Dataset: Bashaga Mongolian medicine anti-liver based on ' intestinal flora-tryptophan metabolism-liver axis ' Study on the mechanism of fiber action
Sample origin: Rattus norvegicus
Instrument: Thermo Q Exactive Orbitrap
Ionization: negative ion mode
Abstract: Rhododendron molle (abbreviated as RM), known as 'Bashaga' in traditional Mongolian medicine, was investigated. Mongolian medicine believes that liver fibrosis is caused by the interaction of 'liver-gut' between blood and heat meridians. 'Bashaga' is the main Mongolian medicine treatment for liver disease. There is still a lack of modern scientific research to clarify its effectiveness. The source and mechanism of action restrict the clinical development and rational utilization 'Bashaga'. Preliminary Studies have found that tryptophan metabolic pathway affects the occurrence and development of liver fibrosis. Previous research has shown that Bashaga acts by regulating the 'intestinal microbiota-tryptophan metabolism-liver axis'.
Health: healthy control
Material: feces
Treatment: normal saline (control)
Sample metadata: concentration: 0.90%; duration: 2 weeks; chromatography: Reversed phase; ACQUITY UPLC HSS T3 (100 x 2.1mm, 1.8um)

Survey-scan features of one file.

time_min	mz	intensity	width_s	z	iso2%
6.78	475.2470	1.6e5	9	-	-
6.78	196.8106	1.3e5	30	-	-
6.78	521.2945	1.3e5	11	-	-
6.78	603.2619	1.2e5	11	-	-
6.78	515.3049	1.2e5	13	-	-
6.78	620.1710	1.2e5	9	-	-
6.78	347.2234	1.1e5	9	-	-
6.78	422.2677	1.0e5	9	-	-
6.78	179.8410	1.0e5	20	-	-
6.78	325.1843	7.7e4	24	-	-
6.78	526.1793	7.3e4	6	-	-
6.78	478.3622	7.3e4	11	-	-
6.78	158.8456	7.2e4	13	-	-
6.78	213.8825	7.0e4	11	-	-
6.78	385.2232	3.7e4	15	-	-
6.78	328.0524	2.8e4	48	-	-
6.81	433.0595	4.7e5	6	-	-
6.81	523.3099	4.4e5	13	1	-
6.81	407.1164	4.3e5	9	-	-
6.81	615.3893	4.3e5	6	-	-
6.81	449.2438	4.1e5	9	-	-
6.81	637.1398	3.9e5	9	1	-
6.81	470.0298	3.7e5	11	-	-
6.81	487.1017	3.5e5	6	-	-
6.81	375.1790	3.3e5	6	-	-
6.81	508.1997	3.3e5	9	-	-
6.81	489.2150	2.9e5	9	-	-
6.81	135.9698	2.9e5	13	-	-
6.81	537.2152	2.8e5	6	-	-
6.81	390.1141	2.8e5	9	-	-
6.81	559.1973	2.4e5	9	-	-
6.81	536.2078	2.4e5	11	-	-
6.81	539.2157	1.9e5	9	-	-
6.81	500.2784	1.8e5	6	-	-
6.81	643.3229	1.5e5	13	1	-
6.81	527.2600	1.5e5	11	-	-
6.81	216.0126	1.4e5	302	-	-
6.81	126.9038	1.3e5	13	-	-
6.81	654.1301	1.3e5	9	-	-
6.81	479.2472	1.2e5	9	-	-
6.81	430.0608	1.2e5	6	-	-
6.81	190.0138	1.0e5	24	-	-
6.81	591.1353	9.1e4	6	-	-
6.81	203.7985	9.0e4	15	-	-
6.81	127.0137	8.1e4	26	-	-
6.81	259.8162	7.9e4	59	-	-
6.81	160.0243	7.7e4	11	-	-
6.81	105.9591	7.3e4	26	-	-
6.81	209.0661	3.2e4	37	-	-
6.88	277.1808	3.0e5	7	-	-
6.88	910.6172	2.3e5	11	-	-
6.88	457.2574	2.1e5	7	-	-
6.88	435.2739	1.5e5	15	-	-
6.88	539.2996	1.2e5	7	-	-
6.88	423.3114	9.2e4	7	-	-
6.88	736.4490	6.7e4	22	-	-
6.88	229.1804	5.0e4	11	-	-
6.88	357.2287	4.3e4	15	-	-
6.92	489.1946	2.0e5	9	1	-
6.92	699.3805	1.9e5	7	-	-
6.92	293.2123	1.6e5	17	-	-
6.92	482.2524	1.6e5	11	-	-
6.92	474.2626	6.7e4	9	-	-
6.92	218.8759	5.5e4	44	-	-
6.92	473.2907	3.3e4	9	-	-
6.96	461.3274	4.0e5	9	1	-
6.96	511.2937	9.2e4	22	-	-
6.96	106.0398	8.9e4	20	-	-
6.96	405.1949	4.4e4	13	-	-
6.96	363.2541	4.2e4	11	-	-
6.96	519.3324	3.5e4	15	-	-
6.99	309.2071	4.4e5	15	1	-
6.99	535.2736	4.3e5	15	1	-
6.99	422.2678	7.2e4	7	-	-
6.99	296.8513	4.7e4	50	-	-
6.99	148.9418	2.6e4	17	-	-
7.03	373.2054	3.7e5	11	1	-
7.03	487.3068	1.8e5	11	1	-
7.03	543.2577	8.6e4	9	-	-
7.03	187.9280	7.1e4	107	-	-
7.03	557.2735	5.3e4	11	-	-
7.03	469.2955	4.6e4	20	-	-
7.03	279.8610	4.0e4	35	-	-
7.03	465.3209	2.2e4	41	-	-
7.03	277.7699	1.2e4	11	-	-
7.07	601.2470	4.3e5	9	1	-
7.07	523.3045	3.6e5	9	1	-
7.07	616.1580	2.2e5	7	-	-
7.07	415.2814	2.2e5	11	-	-
7.07	501.3223	2.1e5	11	1	-
7.07	618.1541	1.8e5	7	-	-
7.07	392.2631	1.7e5	9	1	-
7.07	193.9100	1.3e5	70	-	-
7.07	527.3042	5.5e4	20	-	-
7.07	196.9059	4.8e4	52	-	-
7.07	541.3159	4.2e4	11	-	-
7.07	295.1373	2.9e4	26	-	-
7.07	310.8645	2.3e4	17	-	-
7.10	295.2277	3.0e5	7	-	-
7.10	484.2736	1.6e5	11	-	-
7.10	489.3224	1.3e5	11	-	-
7.10	455.2475	1.3e5	9	-	-
7.10	293.2487	1.1e5	13	-	-
7.10	314.8174	9.2e4	24	-	-
7.10	635.2264	9.2e4	9	-	-
7.10	237.1494	8.4e4	13	-	-
7.10	618.2362	7.4e4	7	-	-
7.10	525.3228	6.9e4	37	-	-
7.10	609.2134	6.9e4	20	-	-
7.10	577.2756	6.0e4	20	-	-
7.10	361.2385	5.7e4	11	-	-
7.10	555.2416	5.3e4	9	-	-
7.10	337.2386	5.0e4	9	-	-
7.10	316.8145	4.5e4	11	-	-
7.10	404.8460	3.7e4	68	-	-
7.10	241.9115	3.5e4	17	-	-
7.10	491.3017	3.2e4	20	-	-
7.10	178.9228	3.2e4	15	-	-
7.10	177.0913	2.9e4	39	-	-
7.10	231.9432	2.7e4	13	-	-
7.10	161.8490	2.5e4	20	-	-
7.10	483.7913	1.2e4	17	-	-
7.14	149.9121	2.3e5	70	-	-
7.14	521.2944	1.5e5	11	-	-
7.14	481.2628	1.3e5	9	-	-
7.14	655.3464	1.1e5	22	1	-
7.14	423.2963	9.5e4	7	-	-
7.14	503.3379	8.8e4	11	-	-
7.14	525.2893	6.4e4	13	-	-
7.14	278.8531	6.1e4	24	-	-
7.14	526.2918	4.8e4	11	-	-
7.14	465.3045	4.8e4	15	-	-
7.14	341.8362	4.6e4	128	-	-
7.14	594.2660	3.8e4	20	-	-
7.14	188.9121	3.2e4	39	-	-
7.14	311.1687	3.0e4	41	-	-
7.14	497.3486	3.0e4	55	-	-
7.14	259.8777	2.8e4	15	-	-
7.14	569.3700	2.6e4	15	-	-
7.14	390.8707	2.0e4	24	-	-
7.18	540.3308	2.4e5	11	-	-
7.18	482.2522	2.1e5	11	1	-
7.18	297.7332	1.7e5	26	-	-
7.18	295.7362	1.5e5	22	-	-
7.18	209.9485	1.3e5	24	-	-
7.18	523.3636	6.7e4	17	-	-
7.18	457.2970	6.4e4	15	-	-
7.18	479.3746	5.6e4	24	-	-
7.18	499.3090	5.0e4	13	-	-
7.18	299.8243	4.8e4	63	-	-
7.18	537.3246	4.8e4	28	-	-
7.18	511.3278	4.5e4	9	-	-
7.18	613.3792	3.7e4	26	-	-
7.18	494.7893	2.9e4	13	-	-
7.18	138.0186	2.5e4	22	-	-
7.21	433.3324	4.0e5	11	1	-
7.21	461.3274	3.2e5	13	1	-
7.21	179.9355	3.1e4	24	-	-
7.21	232.9313	2.5e4	22	-	-
7.21	215.9933	2.3e4	13	-	-
7.21	115.0388	2.2e4	26	-	-
7.21	207.1020	2.2e4	17	-	-
7.25	271.2279	3.0e5	11	1	-
7.25	277.1445	2.5e5	9	-	-
7.25	477.3585	1.0e5	20	-	-
7.25	540.3028	7.6e4	11	-	-
7.25	371.1527	5.4e4	11	-	-
7.25	476.7761	5.1e4	39	-	-
7.25	449.2910	5.1e4	20	-	-
7.25	511.2724	3.1e4	24	-	-
7.25	264.8740	3.0e4	28	-	-
7.25	523.2731	2.8e4	20	-	-
7.25	165.0547	1.4e4	15	-	-
7.28	255.2322	2.1e5	7	-	-
7.28	510.2374	1.2e5	9	-	-
7.28	481.3537	9.7e4	17	-	-
7.28	605.2435	5.6e4	7	-	-
7.28	443.3170	4.2e4	11	-	-
7.28	129.9352	2.3e4	24	-	-
7.28	154.8677	2.2e4	31	-	-
7.32	659.5100	2.9e5	11	1	-
7.32	475.3064	7.3e4	13	-	-
7.32	251.2015	5.0e4	9	-	-
7.32	445.3324	4.3e4	24	-	-
7.32	535.3639	4.2e4	15	-	-
7.32	172.8669	1.2e4	28	-	-
7.36	564.3331	1.7e5	9	-	-
7.36	469.2828	1.2e5	20	-	-
7.36	567.2024	1.2e5	22	-	-
7.36	495.2785	6.4e4	11	-	-
7.36	155.8960	5.3e4	76	-	-
7.36	191.9278	4.3e4	11	-	-
7.36	117.0181	2.7e4	20	-	-
7.39	163.9278	2.6e5	204	-	-
7.39	308.8641	2.6e5	85	-	-
7.39	231.9313	2.5e5	322	-	-
7.39	104.9267	1.7e5	100	-	-
7.39	598.3001	1.5e5	11	1	-
7.39	180.8988	1.4e5	120	-	-
7.39	482.7892	1.4e5	57	-	-
7.39	178.9150	1.3e5	113	-	-
7.39	136.9087	1.2e5	120	-	-
7.39	498.7840	9.4e4	50	-	-
7.39	196.9257	8.7e4	61	-	-
7.39	143.9379	8.3e4	63	-	-
7.39	519.1356	7.3e4	20	-	-
7.39	326.8300	7.1e4	107	-	-
7.39	199.8862	7.0e4	185	-	-
7.39	305.8607	6.4e4	102	-	-
7.39	166.8908	6.1e4	102	-	-
7.39	322.8509	5.9e4	57	-	-
7.39	145.9407	5.4e4	128	-	-
7.39	441.1930	5.3e4	15	-	-
7.39	492.7712	4.8e4	85	-	-
7.39	420.8412	4.3e4	74	-	-
7.39	292.8690	4.3e4	59	-	-
7.39	168.9306	4.0e4	41	-	-
7.39	241.7577	3.9e4	41	-	-
7.39	138.9058	3.9e4	17	-	-
7.39	333.2052	3.9e4	17	-	-
7.39	188.9413	3.2e4	22	-	-
7.39	552.7230	3.0e4	15	-	-
7.39	464.3826	2.6e4	13	-	-
7.43	557.3206	4.2e5	11	-	-
7.43	480.3100	2.2e5	7	-	-
7.43	663.4111	1.8e5	9	-	-
7.43	608.3182	1.4e5	9	-	-
7.43	297.8272	1.2e5	78	-	-
7.43	530.3018	1.2e5	9	-	-
7.43	612.2608	9.2e4	7	-	-
7.43	407.2109	4.7e4	11	-	-
7.43	453.3224	4.5e4	35	-	-
7.47	469.2959	1.4e5	22	1	-
7.47	535.2651	9.4e4	20	-	-
7.47	640.2553	7.7e4	9	-	-
7.47	215.8800	6.7e4	65	-	-
7.47	459.3116	5.9e4	44	-	-
7.47	619.3847	4.3e4	11	-	-
7.47	568.2054	3.8e4	17	-	-
7.47	511.3092	2.9e4	17	-	-
7.50	324.8461	3.5e5	78	-	-
7.50	580.3280	2.4e5	17	1	-
7.50	291.1966	1.7e5	9	-	-
7.50	188.9324	1.5e5	113	-	-
7.50	349.8672	9.9e4	102	-	-
7.50	370.8389	9.1e4	35	-	-
7.50	249.8487	8.4e4	57	-	-
7.50	221.8420	7.9e4	31	-	-
7.50	337.8614	7.6e4	80	-	-
7.50	315.2543	6.4e4	11	-	-
7.50	552.2554	5.8e4	15	-	-
7.50	557.2741	5.7e4	13	-	-
7.50	335.8619	5.2e4	52	-	-
7.50	539.3013	4.7e4	13	-	-
7.50	280.8689	4.6e4	20	-	-
7.50	458.1830	3.8e4	15	-	-
7.50	205.9226	3.8e4	39	-	-
7.50	505.3171	3.7e4	13	-	-
7.50	524.3498	3.7e4	11	-	-
7.50	287.7985	3.2e4	37	-	-
7.50	527.3045	3.0e4	9	-	-
7.50	279.8484	3.0e4	37	-	-
7.50	480.7936	2.7e4	33	-	-
7.50	376.2044	1.4e4	9	-	-
7.50	150.9199	1.4e4	26	-	-
7.54	453.3009	1.2e5	9	-	-
7.54	209.9485	1.2e5	44	-	-
7.54	507.3323	5.1e4	20	-	-
7.54	362.7838	4.7e4	78	-	-
7.54	306.8685	3.8e4	50	-	-
7.54	211.9208	2.6e4	63	-	-
7.54	261.8512	1.9e4	15	-	-
7.54	489.8240	1.7e4	35	-	-
7.54	130.9426	1.1e4	20	-	-
7.57	493.3018	2.0e5	9	1	-
7.57	481.3535	1.4e5	11	-	-
7.57	425.2312	1.1e5	11	-	-
7.57	243.7903	2.7e4	28	-	-
7.57	333.8592	2.5e4	22	-	-
7.57	483.2737	2.4e4	26	-	-
7.57	519.3324	2.2e4	28	-	-
7.57	498.2932	2.1e4	22	-	-
7.61	429.2971	2.2e5	13	1	-
7.61	395.1528	1.8e5	7	-	-
7.61	251.1651	9.2e4	9	-	-
7.61	537.2892	8.9e4	33	1	-
7.61	125.8979	3.3e4	26	-	-
7.61	566.7712	2.4e4	20	-	-
7.61	327.1999	2.4e4	17	-	-
7.61	483.7921	2.2e4	17	-	-
7.61	325.1660	1.1e4	15	-	-
7.65	561.3277	4.5e5	9	1	-
7.65	543.3903	1.6e5	7	-	-
7.65	536.3706	1.0e5	7	1	-
7.68	501.3225	1.2e5	9	-	-
7.68	483.3117	1.0e5	9	-	-
7.68	424.7837	9.3e4	33	-	-
7.68	624.3518	8.5e4	9	-	-
7.68	578.2183	7.2e4	11	-	-
7.68	523.3638	6.1e4	65	-	-
7.68	343.2487	4.7e4	11	-	-
7.68	330.2189	4.0e4	9	-	-
7.68	218.8681	3.9e4	59	-	-
7.68	484.7896	3.5e4	52	-	-
7.68	491.3743	3.0e4	17	-	-
7.68	279.7672	3.0e4	39	-	-
7.68	129.0181	2.8e4	26	-	-
7.68	337.8764	2.2e4	17	-	-
7.72	289.1809	2.4e5	7	-	-
7.72	725.3960	1.7e5	9	-	-
7.72	329.2156	9.8e4	20	-	-
7.72	554.7186	9.8e4	61	-	-
7.72	417.3011	7.7e4	7	-	-
7.72	471.3477	5.9e4	13	-	-
7.72	222.9131	5.5e4	74	-	-
7.72	277.1444	5.0e4	11	-	-
7.72	340.8546	4.2e4	48	-	-
7.72	653.4630	4.1e4	39	-	-
7.72	283.1374	3.7e4	22	-	-
7.72	326.8465	3.6e4	30	-	-
7.72	139.8717	3.1e4	26	-	-
7.72	241.9114	2.9e4	28	-	-
7.72	389.9214	2.8e4	39	-	-
7.72	158.8456	2.7e4	24	-	-
7.72	355.8499	2.6e4	22	-	-
7.72	123.8934	2.2e4	20	-	-
7.72	476.3461	2.1e4	13	-	-
7.72	117.0544	1.9e4	17	-	-
7.72	217.8602	1.3e4	20	-	-
7.76	224.8265	4.2e5	224	-	-
7.76	683.3855	2.3e5	9	-	-
7.76	405.3010	2.0e5	9	-	-
7.76	240.9018	1.5e5	104	-	-
7.76	598.2995	1.5e5	11	-	-
7.76	176.8361	1.2e5	74	-	-
7.76	540.3029	1.1e5	9	-	-
7.76	219.8450	1.1e5	83	-	-
7.76	106.0398	9.2e4	22	-	-
7.76	511.2680	8.4e4	13	-	-
7.76	157.8619	7.1e4	78	-	-
7.76	244.8966	6.5e4	57	-	-
7.76	477.3062	5.5e4	15	-	-
7.76	209.8332	5.4e4	39	-	-
7.76	259.8777	4.9e4	83	-	-
7.76	447.3480	4.8e4	9	-	-
7.76	246.8950	4.8e4	83	-	-
7.76	513.2860	4.4e4	13	-	-
7.76	180.8302	3.8e4	89	-	-
7.76	251.8458	3.7e4	41	-	-
7.76	389.2102	2.8e4	11	-	-
7.76	656.7142	2.5e4	44	-	-
7.76	577.2762	2.0e4	15	-	-
7.79	335.2593	1.8e5	7	-	-
7.79	495.3154	1.2e5	11	-	-
7.79	461.3277	9.2e4	20	1	-
7.79	197.7979	3.3e4	24	-	-
7.79	451.3064	3.2e4	46	-	-
7.79	195.8011	3.0e4	33	-	-
7.79	128.8769	2.7e4	46	-	-
7.79	189.8505	2.3e4	15	-	-
7.79	119.9064	2.2e4	15	-	-
7.83	455.2419	2.9e5	11	-	-
7.83	583.3364	2.2e5	9	-	-
7.83	503.3381	1.6e5	9	-	-
7.83	352.8536	1.1e5	118	-	-
7.83	451.3431	1.1e5	9	-	-
7.83	271.2280	1.1e5	9	-	-
7.83	243.1964	1.0e5	7	-	-
7.83	489.3588	9.2e4	15	1	-
7.83	634.3334	8.8e4	7	-	-
7.83	506.3234	7.4e4	7	-	-
7.83	472.8336	5.2e4	96	-	-
7.83	431.3165	5.1e4	22	-	-
7.83	321.8721	4.3e4	52	-	-
7.83	227.9347	3.1e4	28	-	-
7.83	310.8643	3.0e4	15	-	-
7.83	344.8648	3.0e4	54	-	-
7.83	217.8773	2.6e4	28	-	-
7.87	397.1684	4.1e5	20	1	-
7.87	197.8891	2.4e5	167	-	-
7.87	365.2308	1.7e5	9	-	-
7.87	458.0856	1.2e5	22	-	-
7.87	595.2890	1.1e5	11	-	-
7.87	159.8858	1.0e5	102	-	-
7.87	460.0821	1.0e5	24	-	-
7.87	442.1661	9.4e4	9	-	-
7.87	361.2385	9.0e4	9	-	-
7.87	123.9008	8.5e4	183	-	-
7.87	337.2388	7.9e4	17	-	-
7.87	380.1661	7.2e4	13	-	-
7.87	432.1372	6.1e4	20	-	-
7.87	293.2487	5.9e4	13	-	-
7.87	623.4522	5.7e4	89	-	-
7.87	263.8662	4.9e4	46	-	-
7.87	631.3098	4.1e4	7	-	-
7.87	465.3216	3.7e4	24	-	-
7.87	277.7702	3.5e4	48	-	-
7.87	220.8341	3.4e4	24	-	-
7.87	188.9412	2.7e4	15	-	-
7.87	482.1461	2.5e4	17	-	-
